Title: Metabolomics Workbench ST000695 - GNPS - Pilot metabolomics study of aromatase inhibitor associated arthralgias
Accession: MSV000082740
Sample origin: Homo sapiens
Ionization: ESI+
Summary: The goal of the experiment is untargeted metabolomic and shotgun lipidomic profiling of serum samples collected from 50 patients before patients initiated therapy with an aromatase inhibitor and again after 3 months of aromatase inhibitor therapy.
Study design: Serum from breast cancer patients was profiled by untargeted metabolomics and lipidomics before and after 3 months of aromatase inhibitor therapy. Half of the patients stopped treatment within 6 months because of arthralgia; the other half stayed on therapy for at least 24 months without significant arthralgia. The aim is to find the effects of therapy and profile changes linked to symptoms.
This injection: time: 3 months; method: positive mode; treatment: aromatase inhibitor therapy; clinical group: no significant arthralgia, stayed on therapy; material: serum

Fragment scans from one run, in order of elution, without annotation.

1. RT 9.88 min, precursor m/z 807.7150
masses <- c(59.0625, 184.0721, 185.0757, 493.4340, 495.4319, 519.4299, 521.4502, 547.4669, 564.4862, 575.5214, 578.5173, 606.5309, 624.4944, 748.5065, 748.5201, 748.5741, 805.1022, 807.7123)
heights <- c(86, 119, 20, 27, 44, 32, 45, 89, 19, 14, 24, 15, 30, 27, 16, 16, 17, 1000)

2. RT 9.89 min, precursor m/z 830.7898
masses <- c(531.4405, 533.4515, 535.4698, 545.4565, 547.4667, 548.5346, 549.4863, 557.4540, 559.4705, 561.4848, 571.4722, 573.4828, 575.5001, 585.4939, 587.4994, 599.5004, 601.5176, 813.6951)
heights <- c(163, 1000, 662, 230, 132, 65, 282, 112, 790, 234, 446, 706, 64, 123, 208, 296, 131, 456)

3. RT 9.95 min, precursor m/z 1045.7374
masses <- c(116.9685, 195.0354, 851.6911, 1045.7344)
heights <- c(44, 858, 141, 1000)

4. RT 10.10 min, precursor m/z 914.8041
masses <- c(577.5128, 597.4818, 599.4987, 601.5143, 603.5322, 605.5477, 615.4927, 879.7318, 897.7471)
heights <- c(21, 29, 49, 108, 1000, 46, 55, 20, 191)

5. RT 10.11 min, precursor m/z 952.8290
masses <- c(100.1126, 184.0730, 576.5207, 603.5356, 758.5623, 845.5375, 863.5424, 925.7256, 949.6848, 952.8203)
heights <- c(63, 11, 6, 6, 106, 9, 12, 33, 10, 1000)

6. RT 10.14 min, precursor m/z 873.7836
masses <- c(550.4863, 551.4911, 552.4955, 573.4785, 574.4846, 575.4949, 576.4998, 577.5082, 578.5096, 598.4890, 599.4943, 600.4991, 601.5066, 602.5126, 603.5232, 604.5310, 838.7295, 856.7343)
heights <- c(134, 185, 114, 263, 525, 737, 962, 630, 469, 166, 414, 579, 439, 361, 121, 125, 105, 1000)

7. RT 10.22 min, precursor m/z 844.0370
masses <- c(184.0734, 185.0759, 264.2671, 523.4658, 544.5527, 546.4629, 546.5503, 572.4588, 576.5214, 577.5130, 578.5055, 578.5438, 785.5601, 785.6649, 785.7045, 826.7934, 826.8291)
heights <- c(1000, 99, 177, 83, 85, 169, 85, 347, 174, 523, 174, 145, 305, 406, 406, 729, 208)

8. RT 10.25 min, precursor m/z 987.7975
masses <- c(59.0622, 133.0952, 195.0353, 547.4795, 573.4798, 575.5024, 577.5215, 599.5004, 601.5226, 625.5071, 637.5158, 872.7556, 902.7233, 905.7411, 927.6837, 927.7169, 928.7057, 987.8065)
heights <- c(47, 9, 9, 29, 18, 13, 8, 13, 19, 11, 9, 16, 53, 70, 150, 88, 54, 1000)

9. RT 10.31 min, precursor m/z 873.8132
masses <- c(261.2214, 263.2369, 313.2737, 339.2892, 573.4861, 574.4890, 575.4999, 576.5028, 577.5172, 578.5197, 599.5012, 600.5040, 601.5177, 602.5192, 604.5356, 838.7347, 856.7432, 870.9638)
heights <- c(61, 73, 52, 47, 467, 679, 830, 1000, 328, 521, 635, 909, 365, 640, 77, 145, 862, 79)

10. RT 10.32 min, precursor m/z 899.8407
masses <- c(261.2216, 263.2370, 339.2892, 575.5018, 576.5054, 598.4889, 599.5012, 600.5041, 601.5163, 602.5190, 603.5344, 604.5359, 625.5162, 626.5212, 628.5347, 864.7503, 882.7593, 896.8947)
heights <- c(38, 53, 55, 71, 126, 35, 685, 915, 756, 1000, 232, 431, 56, 130, 45, 134, 930, 68)

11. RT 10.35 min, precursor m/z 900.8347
masses <- c(339.2867, 575.4972, 576.5047, 577.5094, 578.5186, 579.5220, 599.5011, 600.5062, 601.5114, 602.5214, 603.5250, 604.5369, 605.5398, 626.5209, 627.5253, 865.7537, 883.7637, 897.8986)
heights <- c(39, 51, 89, 99, 53, 52, 232, 710, 998, 872, 1000, 240, 255, 72, 113, 83, 785, 47)

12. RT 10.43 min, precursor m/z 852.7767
masses <- c(550.4913, 551.4971, 552.4965, 553.5057, 554.5101, 555.5109, 576.5029, 577.5096, 578.5117, 579.5173, 580.5251, 581.5341, 605.5374, 606.5429, 607.5510, 835.7476, 850.0338, 852.7812)
heights <- c(38, 87, 117, 98, 55, 35, 43, 125, 192, 155, 67, 34, 16, 22, 16, 9, 9, 1000)

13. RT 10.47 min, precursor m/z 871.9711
masses <- c(184.0697, 250.2590, 252.2635, 572.5763, 573.4916, 574.4891, 575.4969, 576.6137, 598.4811, 598.6141, 599.4827, 600.5205, 813.6518, 854.7118, 854.7695, 854.8388)
heights <- c(66, 39, 233, 576, 176, 790, 146, 293, 179, 239, 180, 697, 488, 214, 71, 1000)

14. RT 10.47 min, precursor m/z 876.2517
masses <- c(263.2367, 265.2523, 575.5012, 576.5044, 577.5162, 578.5190, 601.5173, 602.5198, 603.5308, 604.5353, 840.7495, 858.7594)
heights <- c(29, 21, 553, 945, 481, 823, 489, 1000, 81, 151, 25, 158)

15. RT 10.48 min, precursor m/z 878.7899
masses <- c(575.4987, 576.5072, 577.5079, 578.5137, 579.5178, 580.5287, 581.5245, 601.5152, 602.5234, 603.5234, 604.5251, 605.5292, 606.5432, 607.5427, 861.7691, 878.7955)
heights <- c(6, 46, 120, 174, 177, 118, 64, 6, 36, 100, 160, 107, 21, 11, 33, 1000)

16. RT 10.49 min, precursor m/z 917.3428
masses <- c(611.8777, 612.8837, 613.8912, 614.8924, 917.3420)
heights <- c(95, 942, 603, 58, 1000)

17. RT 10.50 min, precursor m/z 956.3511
masses <- c(59.0634, 100.1174, 549.4932, 575.4959, 576.5150, 577.5223, 601.5235, 602.5231, 611.8646, 611.8901, 612.8848, 613.8889, 614.8972, 762.6096, 920.8767, 956.3532)
heights <- c(47, 6, 8, 17, 10, 18, 13, 6, 14, 17, 177, 132, 24, 7, 13, 1000)

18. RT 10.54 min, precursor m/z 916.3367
masses <- c(59.0625, 610.8687, 611.8778, 612.8846, 613.8882, 614.8948, 916.3365)
heights <- c(11, 39, 492, 429, 157, 14, 1000)

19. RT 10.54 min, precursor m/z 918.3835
masses <- c(612.8837, 613.8902, 614.8948)
heights <- c(119, 1000, 109)

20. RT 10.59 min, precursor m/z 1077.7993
masses <- c(116.9685, 184.0730, 195.0356, 882.7544, 883.7537, 1077.7999)
heights <- c(37, 28, 813, 24, 89, 1000)

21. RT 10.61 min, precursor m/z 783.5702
masses <- c(124.9996, 147.1191, 184.0738, 185.0742, 215.1786, 217.1991, 243.2082, 247.2459, 257.2209, 273.2521, 287.2717, 369.3502, 510.4562, 724.5016, 783.5701)
heights <- c(8, 5, 140, 14, 5, 7, 10, 6, 6, 8, 18, 108, 11, 20, 1000)

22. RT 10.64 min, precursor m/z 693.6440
masses <- c(176.1508, 234.2355, 288.2732, 369.3497, 370.3532, 371.3581, 372.3602)
heights <- c(21, 22, 21, 236, 858, 1000, 410)

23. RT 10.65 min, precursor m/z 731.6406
masses <- c(59.0631, 184.0701, 184.0817, 370.3522, 371.3483, 409.3838, 731.6375)
heights <- c(284, 60, 25, 24, 16, 8, 1000)

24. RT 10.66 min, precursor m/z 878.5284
masses <- c(265.2521, 576.5021, 577.5175, 578.5211, 579.5239, 580.5312, 603.5331, 604.5368, 605.5401, 861.7773)
heights <- c(20, 31, 435, 1000, 541, 23, 223, 620, 358, 24)

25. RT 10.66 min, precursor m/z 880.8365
masses <- c(265.2538, 577.5142, 578.5201, 579.5228, 580.5272, 581.5296, 603.5325, 604.5390, 605.5392, 606.5421, 607.5445, 863.7863)
heights <- c(24, 93, 379, 862, 1000, 579, 46, 181, 474, 568, 396, 50)

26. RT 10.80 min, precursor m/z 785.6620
masses <- c(184.0733, 185.0759, 319.2155, 369.3657, 725.5508, 767.6489, 785.6526)
heights <- c(668, 36, 22, 15, 37, 17, 1000)

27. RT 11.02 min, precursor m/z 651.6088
masses <- c(81.0720, 121.1046, 149.1353, 195.0369, 203.1752, 205.1919, 207.2073, 215.1802, 229.1837, 233.2331, 237.1832, 257.2231, 287.2723, 363.3215, 369.3524, 375.3243, 633.6312, 651.6080)
heights <- c(38, 11, 32, 64, 14, 14, 11, 39, 11, 11, 11, 13, 14, 219, 505, 71, 51, 1000)

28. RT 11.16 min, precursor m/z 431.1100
masses <- c(116.9677, 134.9787, 195.0356, 237.0824, 431.1107)
heights <- c(123, 32, 643, 1000, 97)

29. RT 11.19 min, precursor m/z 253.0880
masses <- c(59.0632, 116.9686, 134.9789, 152.9890, 195.0361, 253.0897)
heights <- c(412, 624, 64, 23, 1000, 120)

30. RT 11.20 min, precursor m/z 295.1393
masses <- c(116.9683, 134.9785, 195.0353, 237.0827, 295.1368)
heights <- c(438, 58, 863, 1000, 55)

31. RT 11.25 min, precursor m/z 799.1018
masses <- c(217.0172, 411.0470, 411.1303, 587.0536, 605.0731, 799.0980)
heights <- c(584, 1000, 21, 56, 378, 199)

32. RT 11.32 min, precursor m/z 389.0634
masses <- c(116.9681, 134.9783, 195.0360, 371.0540, 389.0644)
heights <- c(265, 34, 1000, 183, 75)

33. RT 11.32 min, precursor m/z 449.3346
masses <- c(59.0625, 59.0828, 116.9665, 195.0249, 195.0408, 195.0524, 196.0451, 197.0403, 237.0844, 255.0938, 328.9628, 368.3304, 405.2043)
heights <- c(1000, 60, 140, 181, 660, 108, 109, 218, 299, 517, 141, 298, 156)

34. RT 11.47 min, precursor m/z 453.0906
masses <- c(195.0344, 217.0179, 259.0641, 453.0926)
heights <- c(21, 314, 1000, 344)

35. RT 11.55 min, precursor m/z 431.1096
masses <- c(116.9678, 134.9783, 195.0354, 237.0825, 431.1111)
heights <- c(133, 25, 582, 1000, 98)

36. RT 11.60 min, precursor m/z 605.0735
masses <- c(217.0181, 411.0458, 605.0731)
heights <- c(972, 1000, 116)

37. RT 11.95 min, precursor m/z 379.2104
masses <- c(76.0400, 95.0857, 109.1024, 121.0996, 135.1167, 149.0228, 195.0364, 215.1765, 217.0177, 233.1888, 251.2002, 275.0714, 280.2271, 308.2206, 318.9725, 326.2320, 344.2432, 362.2527)
heights <- c(48, 27, 34, 30, 27, 40, 53, 66, 423, 84, 310, 40, 83, 247, 48, 1000, 321, 985)

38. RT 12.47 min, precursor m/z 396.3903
masses <- c(59.0629, 71.0871, 87.0458, 101.0603, 113.1328, 116.9673, 149.0229, 195.0350, 202.0497, 249.0743, 261.1510, 325.2162, 336.0584, 343.2286, 379.2122, 379.2462, 379.3152, 396.3929)
heights <- c(805, 43, 31, 277, 73, 24, 1000, 53, 25, 105, 147, 56, 24, 41, 502, 225, 95, 455)

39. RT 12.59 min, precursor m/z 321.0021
masses <- c(59.0628, 149.0261, 238.9987, 239.0849, 242.9742, 260.9820, 262.9782, 303.1048, 303.1502, 321.0021)
heights <- c(38, 40, 1000, 33, 52, 103, 38, 25, 33, 378)

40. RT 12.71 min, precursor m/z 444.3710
masses <- c(59.0630, 111.0412, 121.0665, 185.1203, 217.0187, 233.1901, 250.1777, 315.1819, 339.9538, 347.3174, 383.9837, 384.2173, 409.3483, 427.2852, 427.3083, 427.3624, 427.3807)
heights <- c(503, 52, 54, 150, 81, 56, 484, 348, 68, 205, 96, 264, 50, 51, 1000, 51, 114)

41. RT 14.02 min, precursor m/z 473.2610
masses <- c(59.0622, 116.9682, 134.9766, 195.0356, 201.0425, 237.0821, 279.0916, 388.2043, 473.2621)
heights <- c(72, 199, 21, 941, 30, 1000, 202, 36, 450)

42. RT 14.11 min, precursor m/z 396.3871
masses <- c(59.0629, 71.0871, 101.0600, 119.0710, 149.0232, 195.0387, 249.0732, 261.1448, 325.2211, 351.2353, 361.2006, 361.2388, 378.1851, 379.2113, 379.2455, 379.2756, 379.2838)
heights <- c(842, 52, 211, 53, 1000, 38, 136, 78, 48, 30, 61, 41, 42, 481, 141, 31, 31)

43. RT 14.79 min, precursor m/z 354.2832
masses <- c(59.0526, 87.0449, 103.0764, 117.0898, 175.1335, 195.0329, 208.8859, 233.9850, 273.2566, 309.2303, 312.9762, 319.2617, 336.1800, 336.3297, 337.2210, 337.2458, 337.2621, 354.2812)
heights <- c(106, 37, 285, 46, 202, 34, 18, 37, 71, 21, 130, 87, 101, 22, 471, 22, 22, 1000)

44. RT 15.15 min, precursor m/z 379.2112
masses <- c(67.0568, 76.0407, 95.0870, 121.1033, 123.1174, 143.1186, 149.0243, 195.0355, 215.1786, 217.0163, 233.1881, 251.1997, 280.2259, 308.2205, 318.9835, 326.2321, 344.2430, 362.2535)
heights <- c(23, 44, 32, 23, 31, 20, 26, 49, 59, 421, 89, 242, 71, 204, 64, 1000, 236, 834)

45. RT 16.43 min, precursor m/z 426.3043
masses <- c(59.0509, 59.0541, 100.1121, 101.0595, 105.0305, 238.9968, 240.0045, 278.9902, 280.0042, 336.8622, 354.8691, 372.8808, 409.2778, 409.3077, 426.3085)
heights <- c(31, 49, 27, 291, 19, 84, 42, 60, 45, 233, 503, 70, 678, 220, 1000)

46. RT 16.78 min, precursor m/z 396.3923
masses <- c(59.0626, 71.0864, 101.0601, 113.1305, 149.0224, 159.1024, 195.0331, 249.0763, 261.1513, 325.2170, 336.0596, 361.2077, 361.2359, 378.1788, 379.2128, 379.2430, 379.2671, 396.3919)
heights <- c(1000, 113, 289, 42, 962, 40, 33, 93, 146, 71, 58, 75, 60, 61, 622, 330, 77, 416)

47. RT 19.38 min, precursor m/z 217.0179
masses <- c(55.0546, 55.0599, 59.0635, 98.9766, 111.0496, 115.9664, 116.9928, 117.0683, 118.0843, 118.9248, 133.9718, 155.0751, 158.0130, 173.0797, 175.9857, 176.0151, 199.1059, 217.0174)
heights <- c(16, 10, 16, 239, 34, 92, 12, 23, 44, 23, 12, 126, 181, 81, 128, 14, 91, 1000)
